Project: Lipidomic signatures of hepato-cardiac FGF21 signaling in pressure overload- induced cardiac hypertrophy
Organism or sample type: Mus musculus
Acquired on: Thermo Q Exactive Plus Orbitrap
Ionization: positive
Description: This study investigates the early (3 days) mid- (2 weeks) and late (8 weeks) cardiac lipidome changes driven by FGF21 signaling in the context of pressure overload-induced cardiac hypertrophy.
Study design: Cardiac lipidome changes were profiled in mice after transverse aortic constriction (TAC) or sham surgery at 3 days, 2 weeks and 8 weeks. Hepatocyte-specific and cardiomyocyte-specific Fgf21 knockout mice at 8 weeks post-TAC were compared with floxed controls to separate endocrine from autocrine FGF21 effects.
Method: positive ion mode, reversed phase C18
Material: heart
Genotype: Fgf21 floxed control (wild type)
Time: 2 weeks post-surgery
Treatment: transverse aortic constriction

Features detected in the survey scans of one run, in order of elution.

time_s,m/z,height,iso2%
532,1490.1121,6.0e5,61
532,861.7027,2.6e5,-
532,759.9015,2.5e5,-
532,1151.8636,2.3e5,-
532,199.0749,2.1e5,-
532,195.1223,1.7e5,-
532,385.2728,1.5e5,-
534,820.5846,1.9e6,-
534,772.0705,3.6e5,-
534,746.5710,2.2e5,-
534,162.0757,1.9e5,-
534,717.5250,1.9e5,-
534,368.4241,1.6e5,-
536,818.6380,8.0e5,-
536,828.6111,2.7e5,-
536,415.2109,1.8e5,-
537,820.6191,1.6e6,-
537,1487.1224,5.7e5,-
537,790.5759,4.3e5,-
537,756.5945,2.9e5,-
537,274.2733,2.2e5,-
539,756.5557,5.8e5,-
539,196.2481,3.9e5,-
539,769.5917,3.3e5,-
539,194.0800,2.5e5,-
539,1492.0719,2.3e5,-
539,194.0777,1.5e5,-
541,814.5324,8.4e5,-
541,655.5656,3.6e5,-
541,196.3794,1.9e5,-
542,732.5897,8.5e5,-
542,832.5798,7.0e5,-
542,203.0248,1.5e5,-
544,868.6518,1.0e6,-
544,202.7746,7.3e5,-
544,788.5591,4.9e5,-
544,202.7719,4.3e5,-
544,681.4838,2.6e5,-
544,200.6280,1.5e5,-
545,200.6231,2.5e5,-
546,652.5057,5.6e5,-
546,811.3520,4.5e5,-
546,200.4952,3.2e5,-
546,200.6251,2.9e5,-
546,200.6207,2.1e5,-
547,200.3747,1.0e6,-
547,779.5793,7.2e5,-
547,200.3719,6.9e5,-
547,200.4978,6.5e5,-
547,869.6560,5.6e5,-
547,200.5020,4.9e5,-
547,653.5139,4.2e5,-
547,791.8180,3.8e5,-
548,200.4996,4.3e5,-
548,809.8382,4.1e5,-
548,198.2608,3.2e5,-
548,652.5241,2.7e5,-
548,197.3910,1.5e5,-
548,166.0624,1.3e5,-
549,907.6894,4.0e5,-
550,198.2633,5.3e5,-
550,793.2841,4.5e5,-
550,879.6354,3.6e5,-
551,778.5764,1.4e6,-
551,652.4922,4.3e5,-
551,203.5325,2.4e5,-
551,865.6424,1.9e5,-
551,205.8612,1.6e5,-
552,652.5127,1.2e6,-
552,651.5071,8.1e5,-
552,893.6525,3.4e5,-
552,854.6250,3.2e5,-
552,203.6638,1.6e5,-
553,846.6342,7.2e5,-
553,653.5078,4.3e5,-
553,203.5339,3.3e5,-
553,775.5481,2.4e5,-
553,205.8625,2.1e5,-
553,197.3918,1.7e5,-
554,579.5342,4.8e5,-
554,773.5877,3.4e5,-
554,745.5933,3.3e5,-
554,840.5729,3.0e5,-
554,677.5507,2.8e5,-
554,864.5730,2.1e5,-
554,730.5395,1.7e5,-
556,702.5437,9.9e5,-
556,815.5362,4.4e5,-
556,784.6417,4.1e5,-
558,738.5438,1.8e6,-
558,777.5635,1.7e6,-
558,759.5742,1.0e6,-
558,794.5902,9.1e5,-
558,895.6751,3.7e5,-
558,833.5842,3.4e5,-
558,748.7274,3.4e5,-
558,164.1431,3.2e5,-
558,749.7318,2.8e5,-
558,1484.0664,2.7e5,-
558,586.5227,2.6e5,-
558,708.5557,2.1e5,-
558,538.5384,1.5e5,-
558,341.3043,1.4e5,-
558,766.5394,1.4e5,-
560,745.6220,1.2e6,16
560,858.5971,7.5e5,-
560,756.5914,7.5e5,-
560,658.5405,6.9e5,-
560,564.5345,6.9e5,-
560,821.5878,6.1e5,-
560,546.5241,3.9e5,-
560,862.6108,3.4e5,-
560,746.5695,3.0e5,-
560,152.1067,1.3e5,-
560,861.6162,1.2e5,-
560,396.3313,1.2e5,-
560,482.2658,8.7e4,-
562,224.1276,1.2e6,-
562,782.6072,5.0e5,-
562,796.6207,3.9e5,-
562,743.5780,1.5e5,-
562,162.0758,1.2e5,-
562,152.0703,1.2e5,-
562,153.1383,8.4e4,-
564,749.5304,3.0e5,-
564,608.5246,2.9e5,-
564,791.5447,1.3e5,-
564,161.1070,1.3e5,-
564,486.3547,1.1e5,-
564,269.2105,9.9e4,-
564,202.7564,9.5e4,-
566,764.5591,1.4e6,-
566,728.5603,1.0e6,-
566,770.5616,3.9e5,-
566,728.6044,3.6e5,-
566,486.5022,1.7e5,-
566,313.2730,1.6e5,-
566,168.1573,8.5e4,-
566,171.1852,6.2e5,-
566,178.1223,1.8e5,-
566,195.1224,1.6e5,-
566,1478.1118,1.1e5,-
566,175.1227,9.7e4,-
567,789.5902,1.5e6,-
567,710.5912,1.4e5,-
567,399.2497,1.4e5,-
568,816.5740,3.5e5,-
568,808.6199,3.5e5,-
568,1208.3573,3.4e5,-
568,785.6027,2.8e5,-
568,185.9830,1.3e5,-
569,780.5542,1.4e6,-
569,196.7738,1.3e6,-
569,196.7712,5.7e5,-
569,785.8689,4.3e5,-
569,771.5781,1.9e5,-
569,200.5896,1.1e5,-
570,787.3161,5.0e5,-
570,786.3494,4.6e5,-
570,756.5557,4.6e5,-
570,802.5703,3.6e5,-
570,728.5498,3.4e5,-
570,1190.8877,3.3e5,-
570,743.5404,2.1e5,-
570,196.5225,1.6e5,-
570,197.0245,1.3e5,-
570,570.4573,1.2e5,-
570,186.0773,9.4e4,-
571,844.6214,4.1e5,-
571,836.5434,3.4e5,-
571,1207.8560,2.5e5,-
571,729.5211,2.3e5,-
571,578.5220,1.7e5,-
571,551.3037,1.5e5,-
572,300.2009,1.2e5,-
573,684.5568,8.7e5,-
573,757.5548,4.6e5,-
573,815.5583,2.4e5,-
573,607.3790,1.6e5,-
573,180.2741,7.8e4,-
574,1342.9241,8.4e5,-
574,577.5187,5.2e5,-
574,327.0772,3.4e5,-
574,694.4944,3.0e5,-
574,688.5260,2.6e5,-
574,607.3905,2.3e5,-
574,251.0461,1.3e5,-
574,153.0907,1.1e5,-
574,199.8603,8.6e4,-
576,707.4918,7.7e5,-
576,796.5808,7.4e5,-
576,778.5549,7.4e5,-
576,721.5055,6.4e5,-
576,797.5850,4.9e5,-
576,740.5215,2.2e5,-
578,844.6530,9.0e5,17
578,824.5557,3.7e5,-
578,832.5834,2.2e5,-
578,685.4353,1.8e5,-
578,302.3046,9.0e4,-
579,608.5250,1.9e5,-
580,167.1540,7.7e5,-
580,169.1696,5.6e5,-
580,1486.0796,4.3e5,53
580,830.6347,2.1e5,-
580,153.1383,1.2e5,-
580,297.2416,1.1e5,-
580,372.2220,9.1e4,-
582,754.5676,2.2e5,-
582,871.5997,1.7e5,-
582,176.1278,7.5e4,-
584,714.5435,4.0e5,-
584,750.5437,3.6e5,-
584,793.5907,3.0e5,-
584,860.6130,1.8e5,-
584,195.1221,1.4e5,-
584,369.4275,1.1e5,-
584,290.1591,9.1e4,-
585,537.5349,6.2e5,-
585,194.3739,2.5e5,-
585,764.5246,2.1e5,-
585,194.4969,1.5e5,-
585,194.3715,1.3e5,-
585,737.5788,1.2e5,-
585,194.4949,1.2e5,-
585,283.1749,1.1e5,-
585,472.0889,1.1e5,-
585,329.0043,8.4e4,-
586,776.6161,3.7e5,-
586,830.5675,3.7e5,-
586,798.5974,3.4e5,-
586,777.6160,3.0e5,-
586,855.6382,2.6e5,-
586,651.5040,8.7e4,-
587,906.6699,5.2e5,-
587,628.5120,3.0e5,-
587,844.6356,2.1e5,-
587,789.5452,2.1e5,-
587,751.5477,1.9e5,-
587,826.6059,1.8e5,-
587,767.8547,1.8e5,-
587,715.5474,1.6e5,-
587,756.5564,1.6e5,-
587,632.5688,1.2e5,-
587,194.5011,1.1e5,-
587,628.7821,1.1e5,-
587,198.1484,1.0e5,-
587,194.4994,9.4e4,-
588,869.6729,1.4e6,19
588,851.6063,5.9e5,-
588,783.6347,2.7e5,-
588,629.1171,2.5e5,-
588,883.6870,1.9e5,-
588,841.6414,1.7e5,-
588,806.5090,1.5e5,-
588,201.7730,1.4e5,-
588,170.0961,1.0e5,-
588,227.1749,7.7e4,-
589,855.6566,1.8e6,21
589,834.5836,1.4e6,-
589,758.6062,6.8e5,-
589,790.5742,4.8e5,-
589,874.6324,4.0e5,-
589,772.6208,3.6e5,-
589,192.2628,2.8e5,-
589,869.6515,2.5e5,-
589,638.6081,2.3e5,-
589,759.6369,1.6e5,-
589,192.2603,1.5e5,-
589,193.1220,1.0e5,-
589,416.2138,7.8e4,-
591,790.5342,1.3e6,-
591,1486.1200,4.6e5,49
591,169.1696,4.3e5,-
591,813.5805,2.7e5,-
591,631.5658,2.4e5,-
591,732.6079,1.7e5,-
591,703.5751,1.6e5,-
592,784.5840,8.1e5,-
592,777.6452,6.9e5,-
592,668.6186,3.3e5,-
592,653.5281,1.0e5,-
594,653.5501,5.2e5,-
594,540.5345,4.4e5,-
594,195.1223,1.4e5,-
594,732.5890,9.9e4,-
594,165.0908,8.1e4,-
594,330.2631,7.0e4,-
595,167.1541,7.9e5,-
595,881.6714,2.8e5,-
595,608.5243,2.0e5,-
595,895.6905,1.7e5,-
595,815.6296,1.3e5,-
595,496.4202,8.7e4,-
595,392.2866,7.7e4,-
597,822.5989,4.7e5,-
597,892.6520,1.6e5,-
597,161.1071,1.3e5,-
597,767.6035,1.1e5,-
597,332.2061,7.5e4,-
597,334.2216,7.4e4,-
597,297.2418,7.1e4,-
599,224.1277,1.3e6,-
599,816.5508,5.6e5,-
599,617.5133,4.2e5,-
599,845.6563,3.5e5,-
599,639.4955,3.3e5,-
599,662.5712,3.1e5,-
599,337.2730,2.2e5,-
599,676.5868,1.6e5,-
599,655.4691,1.3e5,-
599,599.5034,1.0e5,-
600,169.1697,6.1e5,-
600,870.5977,3.2e5,-
600,830.6367,1.6e5,-
600,824.5570,1.3e5,-
600,840.6373,1.1e5,-
600,814.5353,9.0e4,-
600,344.2425,8.3e4,-
600,785.6536,7.7e4,-
600,362.2530,7.6e4,-
600,300.1439,7.0e4,-
601,832.5827,2.6e5,-
601,195.1224,1.7e5,-
601,856.5810,1.5e5,-
601,806.6347,1.3e5,-
601,360.2374,9.1e4,-
601,707.4919,7.6e4,-
601,182.1901,7.3e4,-
601,374.2532,7.2e4,-
601,418.2792,7.2e4,-
602,765.5785,6.6e5,-
602,171.1489,5.3e5,-
602,804.5908,2.4e5,-
602,478.0069,1.1e5,-
602,404.2636,9.2e4,-
602,240.2429,7.7e4,-
602,1433.0097,7.2e4,-
603,171.1853,6.6e5,-
603,842.6039,3.3e5,-
603,716.5081,3.2e5,-
603,624.6398,3.2e5,-
603,723.5316,2.1e5,-
603,828.5504,1.9e5,-
603,638.6556,1.8e5,-
603,180.1380,1.2e5,-
603,406.2793,7.7e4,-
603,318.3149,7.5e4,-
604,772.5863,1.2e6,-
604,802.6445,2.1e5,-
604,596.6087,1.1e5,-
604,474.2844,1.0e5,-
604,813.6627,1.0e5,-
604,162.1275,7.8e4,-
604,846.5974,7.7e4,-
604,168.1016,7.6e4,-
604,864.6181,2.0e5,-
604,884.6129,2.0e5,-
604,920.6857,1.1e5,-
604,446.3106,8.2e4,-
604,402.2844,7.1e4,-
605,766.5729,4.5e5,-
605,728.5604,2.2e5,-
605,362.2166,9.3e4,-
605,582.5927,8.5e4,-
607,846.6364,5.4e5,-
607,858.5777,9.2e4,-
607,803.6471,9.2e4,-
607,778.6121,7.4e4,-
608,766.5363,9.6e5,-
608,858.5977,5.4e5,15
608,825.6042,1.2e5,-
608,880.6529,9.1e4,-
610,862.6128,1.1e6,-
610,714.5438,1.1e6,13
610,894.6691,5.5e5,-
610,195.1224,1.5e5,-
610,339.2888,7.8e4,-
612,834.5829,1.7e6,-
612,747.5995,5.8e5,-
612,888.6470,2.0e5,-
612,831.6417,1.5e5,-
614,797.6525,1.6e6,11
614,845.6725,6.6e5,14
614,831.6582,5.3e5,-
614,811.5863,4.9e5,-
614,1464.1340,2.5e5,47
614,150.1276,2.0e5,-
614,859.6887,1.6e5,-
614,358.3673,1.1e5,-
614,782.5098,8.0e4,-
616,822.6337,7.7e5,21
616,1496.1003,2.1e5,-
616,758.5307,1.6e5,-
616,604.5062,1.5e5,-
616,856.6528,1.4e5,-
616,870.6478,1.2e5,-
616,190.0750,9.1e4,-
616,526.2833,9.0e4,-
616,158.0962,7.3e4,-
